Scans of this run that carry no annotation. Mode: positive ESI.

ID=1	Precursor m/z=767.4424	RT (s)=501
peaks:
102.0825,3
104.9475,1
685.4376,100
686.4409,44
687.4432,11
688.4436,2
END

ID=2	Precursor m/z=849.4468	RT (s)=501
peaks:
104.9471,4
186.9667,6
685.4374,100
686.4409,45
687.4459,11
688.4489,2
END

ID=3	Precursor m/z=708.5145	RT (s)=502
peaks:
186.9614,1
353.1719,1
365.1409,1
439.1926,10
440.2039,3
451.2112,1
495.2597,73
496.2617,19
497.2700,4
551.3253,100
552.3284,33
552.5215,1
553.3327,8
607.3902,84
608.3918,44
609.3945,11
663.4527,65
664.4603,29
665.4591,8
666.4664,2
END

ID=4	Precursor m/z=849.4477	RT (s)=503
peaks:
104.9472,4
186.9650,6
685.4380,100
686.4419,44
687.4438,11
688.4488,1
END

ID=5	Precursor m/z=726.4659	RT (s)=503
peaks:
685.4384,100
686.4418,48
687.4450,11
688.4491,2
END

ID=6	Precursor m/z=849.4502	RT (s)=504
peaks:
104.9468,5
186.9649,3
685.4395,100
686.4435,45
687.4479,12
688.4504,2
703.4499,1
END

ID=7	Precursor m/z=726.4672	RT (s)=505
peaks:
685.4393,100
686.4425,47
687.4457,11
688.4474,1
END

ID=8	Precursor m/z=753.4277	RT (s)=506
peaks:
88.0631,11
90.9299,1
94.0189,1
495.2631,2
551.3315,2
608.3979,2
663.4479,1
664.4585,2
685.4400,100
686.4433,44
687.4427,12
688.4539,1
697.6579,1
END

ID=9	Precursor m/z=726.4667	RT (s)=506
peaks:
685.4398,100
686.4432,47
687.4465,11
688.4490,1
END

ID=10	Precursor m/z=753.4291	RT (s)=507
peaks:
88.0648,8
90.0418,3
419.2167,1
607.4000,2
663.4655,2
664.4704,1
685.4399,100
686.4415,47
687.4470,12
688.4415,2
703.4539,2
END

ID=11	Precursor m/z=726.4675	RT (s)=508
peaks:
685.4402,100
686.4436,47
687.4469,11
688.4494,1
END

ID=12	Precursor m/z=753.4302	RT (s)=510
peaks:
88.0630,12
90.0426,3
367.1588,2
495.2584,4
551.3247,5
607.3887,4
663.4473,2
685.4393,100
686.4444,48
687.4431,9
END

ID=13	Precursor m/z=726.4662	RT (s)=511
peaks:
685.4390,100
686.4427,49
687.4451,11
688.4506,2
END

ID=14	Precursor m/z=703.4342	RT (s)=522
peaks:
104.9481,6
184.8571,6
186.9646,5
196.9646,5
235.9601,5
255.1013,8
279.0954,4
308.1513,4
315.1753,4
349.1893,5
439.1989,5
495.2626,20
519.2623,8
551.3242,20
559.5308,4
560.5115,7
607.3912,15
663.4547,20
700.5151,4
701.3717,5
701.4304,8
703.4307,100
END

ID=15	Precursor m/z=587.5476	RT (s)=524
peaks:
132.9463,3
176.0339,4
184.8586,3
186.9666,2
197.0463,2
237.0849,3
249.0846,2
275.0666,2
318.9012,4
409.2205,2
565.9077,3
579.9191,3
584.2739,2
584.4941,3
585.4397,2
585.5269,11
587.5493,100
END

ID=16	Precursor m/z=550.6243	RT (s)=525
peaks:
104.9453,2
123.0007,3
132.9463,4
165.0147,2
176.0369,2
197.0486,2
237.0934,2
277.1272,1
279.1382,2
548.2513,2
550.6259,100
END

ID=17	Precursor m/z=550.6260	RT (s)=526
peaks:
104.9454,3
107.9240,2
172.9896,2
175.0039,2
181.0497,2
183.0286,2
186.9678,2
197.0517,2
261.1632,2
271.0916,2
283.0899,2
291.1410,3
298.3265,3
547.3765,2
547.4543,2
550.6266,100
END

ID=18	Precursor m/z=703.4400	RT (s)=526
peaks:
104.9485,9
137.0193,8
175.0058,6
186.9628,14
205.1293,5
237.0860,6
285.1148,5
307.0643,6
439.1993,7
495.2647,13
519.2625,5
551.3256,25
607.3945,25
663.4496,9
671.3622,6
700.4565,5
700.5085,7
701.4419,12
701.5449,5
701.6100,5
703.4324,100
END

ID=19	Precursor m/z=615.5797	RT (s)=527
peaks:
90.9282,2
104.9466,3
175.0025,3
197.0547,3
251.0996,2
255.0970,3
268.9832,2
279.1047,2
443.2280,2
559.5166,3
612.5519,2
613.3522,2
613.5681,4
615.5806,100
END

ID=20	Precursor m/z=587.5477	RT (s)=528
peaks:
104.9467,3
175.0033,3
223.0756,2
237.1182,2
245.0554,2
279.1030,2
318.9024,3
319.9070,2
337.0922,3
355.9138,2
585.4431,3
585.5323,11
587.5477,100
END

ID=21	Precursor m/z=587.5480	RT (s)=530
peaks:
102.9698,2
104.9474,2
132.9477,3
137.0190,2
162.0150,2
181.0539,3
197.0507,3
235.1115,2
267.1038,2
329.1293,2
331.9102,3
341.1476,2
355.9160,2
437.1812,3
519.2537,6
544.7118,2
547.9011,2
561.9147,3
565.9055,3
585.4486,2
585.5298,12
587.5465,100
END

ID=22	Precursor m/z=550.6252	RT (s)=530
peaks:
122.9962,2
132.9459,2
146.9571,2
184.8563,2
195.0669,2
196.9618,2
203.0389,2
209.0506,2
235.1105,2
255.0331,2
285.1022,2
293.1541,2
295.1320,2
296.3153,2
298.3300,7
299.3300,2
359.1576,2
367.1610,2
467.1985,3
489.3073,2
547.4144,2
548.4303,2
550.6254,100
END

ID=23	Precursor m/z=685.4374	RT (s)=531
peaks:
685.4375,100
END

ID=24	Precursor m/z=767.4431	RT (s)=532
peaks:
102.0821,10
104.9457,2
186.9645,2
337.1044,2
339.1247,2
349.1961,2
389.1357,2
520.2551,2
685.4381,100
686.4399,51
687.4442,11
688.4378,2
765.4111,3
END

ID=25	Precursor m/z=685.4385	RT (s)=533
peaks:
685.4383,100
END

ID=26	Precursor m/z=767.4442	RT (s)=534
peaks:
102.0825,5
103.0795,2
104.9472,6
174.9995,3
186.9674,2
196.9639,2
255.1001,2
281.0766,2
337.0876,2
685.4372,100
686.4424,48
687.4432,12
688.4731,3
703.4438,2
726.4559,2
727.4614,2
765.3980,3
767.4407,2
END

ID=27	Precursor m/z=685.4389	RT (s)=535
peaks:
685.4390,100
END

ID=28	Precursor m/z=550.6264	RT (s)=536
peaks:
80.8991,2
123.0006,2
137.0198,2
166.9756,1
173.0509,1
191.0421,2
235.0733,2
237.0869,4
268.1195,1
279.0948,1
291.1422,1
298.3300,3
299.3295,2
309.1532,2
321.1143,1
469.3640,1
547.3597,2
550.6263,100
END

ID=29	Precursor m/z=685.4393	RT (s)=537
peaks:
685.4391,100
END

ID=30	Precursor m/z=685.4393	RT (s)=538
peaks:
519.2587,1
685.4391,100
END

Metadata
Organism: Bifidobacterium longum subsp. infantis
Acquired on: impact HD
Treatment: chemical mixture
Medium: diluted BHI
Extract: 50% methanol-water
Setting: anaerobic
Time: 48 h
Strain: ATCC 15697
Dataset: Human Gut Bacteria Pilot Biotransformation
